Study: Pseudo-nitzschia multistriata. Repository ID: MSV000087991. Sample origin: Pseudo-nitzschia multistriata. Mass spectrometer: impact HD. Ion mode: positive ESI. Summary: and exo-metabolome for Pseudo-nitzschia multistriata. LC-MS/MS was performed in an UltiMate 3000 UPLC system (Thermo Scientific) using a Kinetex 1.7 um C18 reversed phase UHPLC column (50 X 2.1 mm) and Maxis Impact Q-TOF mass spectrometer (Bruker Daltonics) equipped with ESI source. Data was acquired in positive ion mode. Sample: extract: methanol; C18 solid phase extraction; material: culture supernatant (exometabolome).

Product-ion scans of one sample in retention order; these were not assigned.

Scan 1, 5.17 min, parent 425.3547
- 71.0365|6
- 81.0242|34
- 85.0558|12
- 109.0246|49
- 127.0385|34
- 155.0380|100
- 156.0424|9

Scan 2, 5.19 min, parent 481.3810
- 124.0468|1
- 253.1573|11
- 254.1612|1
- 479.2514|1
- 481.3814|100

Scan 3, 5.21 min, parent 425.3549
- 71.0381|7
- 81.0239|35
- 85.0561|7
- 109.0248|36
- 127.0385|37
- 155.0386|100
- 156.0426|10
- 385.1693|6

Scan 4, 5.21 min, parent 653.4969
- 133.0527|1
- 180.9981|1
- 247.1482|2
- 255.2127|2
- 285.1903|1
- 286.1936|1
- 287.1966|1
- 296.2791|1
- 313.1062|1
- 369.1709|1
- 397.2865|1
- 413.3157|1
- 429.3133|2
- 473.3390|1
- 543.1862|1
- 599.2493|1
- 650.4369|1
- 650.5001|1
- 651.3989|2
- 651.5150|5
- 653.4973|100

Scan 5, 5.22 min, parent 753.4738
- 102.9973|3
- 133.0500|3
- 175.0829|4
- 184.0435|2
- 259.1504|2
- 269.2293|53
- 270.2314|11
- 271.2382|3
- 275.1830|3
- 297.2622|6
- 311.2785|5
- 322.2963|3
- 329.1414|4
- 429.3107|2
- 467.3245|5
- 523.3920|2
- 581.4427|2
- 619.4009|3
- 679.5123|3
- 691.5530|4
- 750.5667|6
- 751.4598|7
- 751.5715|18
- 753.4749|100

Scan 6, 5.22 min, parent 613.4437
- 195.1121|12
- 247.1477|4
- 281.1536|6
- 285.1863|5
- 429.3128|11
- 430.3146|4
- 473.3400|17
- 556.3726|4
- 609.4706|5
- 610.4728|100
- 611.3347|4
- 611.4807|59
- 613.4445|82

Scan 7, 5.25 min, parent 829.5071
- 227.1804|3
- 255.2112|4
- 483.2820|3
- 606.3680|6
- 607.3683|3
- 619.3379|6
- 620.3447|3
- 634.3635|64
- 635.3658|26
- 636.3711|7
- 737.5073|4
- 827.4543|3
- 827.5969|6
- 829.5067|100

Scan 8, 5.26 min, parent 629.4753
- 109.0615|8
- 122.0595|13
- 133.0536|5
- 195.1143|7
- 239.1339|5
- 265.1587|6
- 267.2119|5
- 281.2314|15
- 297.2275|17
- 309.2635|7
- 407.3281|7
- 429.3104|100
- 430.3165|11
- 473.3388|20
- 474.3393|4
- 626.4608|5
- 626.5030|10
- 627.4686|39
- 629.4750|80

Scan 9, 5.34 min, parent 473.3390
- 102.9977|1
- 251.0263|24
- 252.0316|4
- 307.0943|26
- 308.0977|3
- 331.1763|2
- 363.1607|19
- 364.1624|3
- 419.2289|1
- 471.3232|1
- 473.3396|100

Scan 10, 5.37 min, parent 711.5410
- 89.0154|1
- 124.0481|1
- 133.0503|1
- 175.0836|1
- 209.0935|1
- 231.1524|1
- 237.0891|2
- 275.1799|1
- 293.1622|1
- 297.2611|1
- 299.2068|1
- 300.2110|1
- 322.2949|1
- 383.1747|1
- 415.2611|1
- 419.2357|1
- 423.3020|1
- 543.1876|1
- 647.5201|1
- 708.3665|1
- 708.5491|2
- 709.3728|1
- 709.5603|12
- 711.5408|100

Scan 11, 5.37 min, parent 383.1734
- 109.0621|4
- 121.0649|3
- 123.0415|4
- 123.0787|3
- 142.9043|79
- 144.8988|4
- 160.9184|5
- 303.2102|7
- 383.1731|100

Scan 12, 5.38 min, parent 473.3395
- 95.0434|5
- 97.0210|5
- 174.9955|7
- 189.0126|8
- 251.0263|100
- 252.0307|9
- 283.2454|29
- 284.2451|4
- 285.1366|4
- 307.0934|92
- 308.0961|15
- 331.1797|36
- 332.1813|4
- 363.1614|75
- 364.1654|11
- 473.3401|90
